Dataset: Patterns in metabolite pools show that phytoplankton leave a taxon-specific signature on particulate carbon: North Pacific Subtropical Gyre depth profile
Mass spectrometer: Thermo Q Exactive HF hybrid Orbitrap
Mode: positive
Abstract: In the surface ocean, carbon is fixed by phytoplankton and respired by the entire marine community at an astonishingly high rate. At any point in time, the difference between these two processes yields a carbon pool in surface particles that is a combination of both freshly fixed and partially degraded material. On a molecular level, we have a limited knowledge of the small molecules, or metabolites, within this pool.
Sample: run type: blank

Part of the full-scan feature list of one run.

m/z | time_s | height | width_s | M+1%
265.104 | 474 | 9.3e4 | 4 | -
255.159 | 475 | 3.2e5 | 3 | 14
272.186 | 475 | 8.7e4 | 3 | -
300.217 | 475 | 7.1e4 | 3 | -
348.202 | 476 | 5.0e5 | 3 | 14
113.060 | 476 | 1.8e5 | 4 | -
353.157 | 476 | 1.3e5 | 3 | 17
266.173 | 476 | 1.1e5 | 3 | -
376.233 | 476 | 1.1e5 | 3 | -
289.249 | 476 | 6.0e4 | 3 | -
331.175 | 476 | 5.9e4 | 3 | -
470.333 | 477 | 8.1e4 | 6 | 26
181.048 | 477 | 9.1e4 | 406 | -
199.988 | 478 | 5.2e5 | 6 | -
131.035 | 478 | 7.1e4 | 4 | -
243.159 | 478 | 5.3e4 | 3 | -
136.062 | 478 | 1.7e5 | 1 | -
141.047 | 478 | 9.2e4 | 2 | -
319.139 | 478 | 9.0e4 | 3 | -
247.166 | 479 | 5.7e4 | 3 | -
269.147 | 479 | 5.8e4 | 3 | -
196.597 | 479 | 4.8e4 | 3 | -
311.186 | 479 | 1.5e5 | 3 | 21
293.175 | 479 | 8.9e4 | 3 | -
328.212 | 479 | 8.8e4 | 3 | -
131.035 | 479 | 7.4e4 | 4 | -
343.154 | 480 | 6.1e4 | 3 | -
199.988 | 480 | 5.2e5 | 3 | -
190.050 | 481 | 8.3e4 | 8 | -
149.024 | 481 | 4.0e5 | 5 | 8
177.055 | 481 | 1.9e5 | 3 | -
223.097 | 481 | 1.8e5 | 4 | 13
156.991 | 483 | 1.3e5 | 3 | -
199.988 | 484 | 5.2e5 | 5 | -
303.159 | 484 | 6.9e4 | 3 | -
316.228 | 484 | 7.2e4 | 3 | 26
131.035 | 484 | 6.8e4 | 3 | -
640.319 | 485 | 1.1e5 | 3 | 30
331.191 | 485 | 2.4e5 | 3 | 21
450.249 | 485 | 1.7e5 | 3 | 29
313.180 | 485 | 8.7e4 | 3 | -
433.223 | 485 | 3.3e5 | 3 | 25
297.628 | 485 | 6.1e4 | 2 | -
141.047 | 486 | 3.6e5 | 2 | -
127.039 | 486 | 2.7e5 | 2 | -
110.060 | 486 | 1.6e5 | 1 | -
126.055 | 486 | 1.6e5 | 2 | -
230.085 | 486 | 1.5e5 | 3 | -
123.056 | 486 | 1.4e5 | 2 | -
231.116 | 486 | 1.1e5 | 3 | -
96.045 | 486 | 9.0e4 | 2 | -
144.066 | 486 | 7.7e4 | 4 | -
249.134 | 486 | 6.5e4 | 3 | -
111.056 | 486 | 6.2e4 | 3 | -
112.076 | 486 | 6.1e4 | 3 | -
99.045 | 486 | 5.4e4 | 2 | -
168.123 | 486 | 5.2e4 | 3 | -
572.402 | 488 | 4.7e4 | 6 | -
156.991 | 488 | 1.3e5 | 5 | -
131.035 | 488 | 8.3e4 | 6 | -
110.060 | 489 | 3.0e5 | 1 | -
130.087 | 489 | 2.7e5 | 1 | -
123.056 | 489 | 2.4e5 | 1 | -
126.055 | 489 | 2.0e5 | 1 | -
96.045 | 489 | 1.5e5 | 1 | -
143.034 | 489 | 1.2e5 | 1 | -
112.076 | 489 | 1.1e5 | 2 | -
128.071 | 489 | 7.9e4 | 1 | -
111.044 | 489 | 7.3e4 | 3 | -
98.061 | 489 | 7.3e4 | 2 | -
99.045 | 489 | 7.0e4 | 1 | -
125.071 | 489 | 6.9e4 | 2 | -
140.071 | 489 | 5.9e4 | 1 | -
113.024 | 489 | 5.4e4 | 1 | -
142.086 | 489 | 5.3e4 | 2 | -
405.228 | 490 | 5.6e4 | 3 | -
299.164 | 491 | 4.7e4 | 3 | -
225.196 | 491 | 4.0e5 | 20 | -
141.047 | 491 | 3.7e5 | 1 | -
104.071 | 491 | 3.6e5 | 1 | -
127.039 | 491 | 2.1e5 | 1 | -
230.085 | 491 | 1.3e5 | 2 | -
126.055 | 491 | 1.1e5 | 1 | -
231.116 | 491 | 1.1e5 | 1 | -
143.034 | 491 | 9.8e4 | 1 | -
144.102 | 491 | 9.5e4 | 1 | -
114.055 | 491 | 9.1e4 | 2 | -
249.134 | 491 | 6.7e4 | 1 | -
218.157 | 491 | 6.6e4 | 2 | -
183.140 | 491 | 4.9e4 | 3 | -
114.067 | 491 | 4.8e4 | 4 | -
367.212 | 491 | 4.6e4 | 5 | -
199.988 | 492 | 4.9e5 | 2 | -
347.186 | 493 | 7.9e4 | 4 | 24
417.228 | 494 | 7.0e4 | 3 | 22
131.035 | 495 | 7.9e4 | 4 | -
260.555 | 495 | 5.0e4 | 3 | 33
156.991 | 496 | 1.4e5 | 6 | -
349.201 | 496 | 5.8e4 | 32 | -
199.988 | 496 | 4.9e5 | 3 | -
305.192 | 496 | 6.1e4 | 319 | -
226.200 | 496 | 5.9e4 | 19 | -
633.289 | 497 | 8.4e4 | 5 | 38
277.180 | 498 | 9.0e4 | 3 | -
199.988 | 498 | 4.9e5 | 3 | -
433.223 | 498 | 6.8e4 | 4 | 30
131.035 | 498 | 7.1e4 | 3 | -
141.047 | 499 | 3.2e5 | 1 | -
127.039 | 499 | 2.1e5 | 1 | -
143.034 | 499 | 1.1e5 | 2 | -
116.053 | 499 | 1.1e5 | 3 | -
126.055 | 499 | 9.7e4 | 1 | -
144.102 | 499 | 8.6e4 | 3 | -
110.060 | 499 | 8.4e4 | 1 | -
96.045 | 499 | 7.2e4 | 2 | -
144.066 | 499 | 7.1e4 | 3 | -
112.051 | 499 | 7.0e4 | 5 | -
104.071 | 499 | 2.2e5 | 3 | -
223.163 | 499 | 1.6e5 | 8 | 12
366.228 | 500 | 8.6e4 | 3 | -
156.991 | 502 | 1.2e5 | 11 | -
358.274 | 502 | 6.0e4 | 3 | 20
275.164 | 502 | 5.2e4 | 4 | -
199.988 | 503 | 4.9e5 | 3 | -
297.149 | 505 | 5.9e4 | 3 | -
238.597 | 505 | 1.1e5 | 3 | 25
367.212 | 505 | 5.8e4 | 5 | 18
246.583 | 505 | 5.6e4 | 3 | -
333.206 | 506 | 1.1e5 | 7 | 21
129.128 | 506 | 1.1e5 | 3 | -
615.278 | 506 | 1.2e5 | 3 | 33
250.178 | 506 | 1.1e5 | 7 | 16
199.988 | 507 | 5.1e5 | 5 | -
131.035 | 507 | 9.0e4 | 8 | -
273.254 | 507 | 5.7e4 | 7 | -
610.323 | 507 | 4.9e4 | 3 | 32
338.212 | 508 | 7.0e4 | 3 | 31
136.062 | 509 | 3.4e5 | 2 | -
141.047 | 509 | 2.0e5 | 2 | -
110.060 | 509 | 6.0e4 | 2 | -
351.217 | 509 | 8.8e4 | 5 | 22
131.035 | 510 | 6.9e4 | 3 | -
304.691 | 510 | 1.5e5 | 403 | -
156.991 | 511 | 1.1e5 | 1 | -
131.035 | 511 | 7.9e4 | 2 | -
172.170 | 511 | 2.3e5 | 3 | 10
633.289 | 512 | 8.5e4 | 3 | 29
199.988 | 512 | 5.0e5 | 4 | 6
440.286 | 512 | 1.7e5 | 4 | 19
463.270 | 512 | 5.5e4 | 3 | 30
156.991 | 513 | 1.2e5 | 2 | -
269.211 | 513 | 5.5e4 | 8 | -
136.062 | 513 | 3.7e5 | 1 | -
141.047 | 513 | 1.8e5 | 1 | -
127.039 | 513 | 1.2e5 | 1 | -
110.060 | 513 | 8.1e4 | 1 | -
126.055 | 513 | 7.9e4 | 1 | -
231.116 | 513 | 6.2e4 | 1 | -
199.988 | 514 | 4.7e5 | 1 | 5
349.195 | 514 | 6.6e4 | 4 | 28
199.170 | 514 | 2.4e5 | 4 | 13
111.117 | 514 | 1.1e5 | 3 | -
217.180 | 514 | 9.0e4 | 4 | -
363.181 | 515 | 5.2e4 | 3 | -
371.185 | 515 | 5.1e4 | 3 | -
344.244 | 515 | 1.1e5 | 3 | -
630.443 | 515 | 5.1e4 | 5 | 38
327.217 | 515 | 5.5e4 | 3 | -
273.149 | 516 | 6.9e4 | 4 | -
610.323 | 516 | 1.8e5 | 3 | 36
593.297 | 516 | 1.6e5 | 3 | 29
339.178 | 516 | 3.2e5 | 3 | 18
615.279 | 516 | 2.7e5 | 3 | 30
334.223 | 516 | 2.0e5 | 3 | 14
311.186 | 516 | 9.8e4 | 4 | 20
299.186 | 516 | 9.6e4 | 3 | 20
219.102 | 516 | 7.4e4 | 2 | -
203.605 | 517 | 4.6e4 | 3 | -
156.991 | 518 | 1.3e5 | 3 | -
378.192 | 518 | 1.2e5 | 3 | 20
343.154 | 518 | 9.4e4 | 3 | 19
361.165 | 518 | 5.5e4 | 3 | -
199.988 | 518 | 4.8e5 | 3 | -
293.175 | 518 | 6.3e4 | 3 | -
199.988 | 519 | 4.6e5 | 1 | 6
136.062 | 519 | 3.5e5 | 1 | -
141.047 | 519 | 1.9e5 | 1 | -
127.039 | 519 | 1.6e5 | 1 | -
126.055 | 519 | 6.6e4 | 1 | -
156.991 | 520 | 1.2e5 | 3 | -
240.232 | 520 | 7.8e4 | 3 | 22
257.175 | 520 | 6.2e4 | 3 | -
199.988 | 521 | 4.7e5 | 5 | 5
351.217 | 521 | 2.7e5 | 3 | 21
373.201 | 521 | 9.0e4 | 5 | 20
368.244 | 521 | 7.4e4 | 4 | 21
396.275 | 521 | 5.1e4 | 3 | -
447.238 | 521 | 7.7e4 | 4 | 24
601.263 | 523 | 6.7e4 | 3 | 34
596.307 | 523 | 6.3e4 | 3 | 44
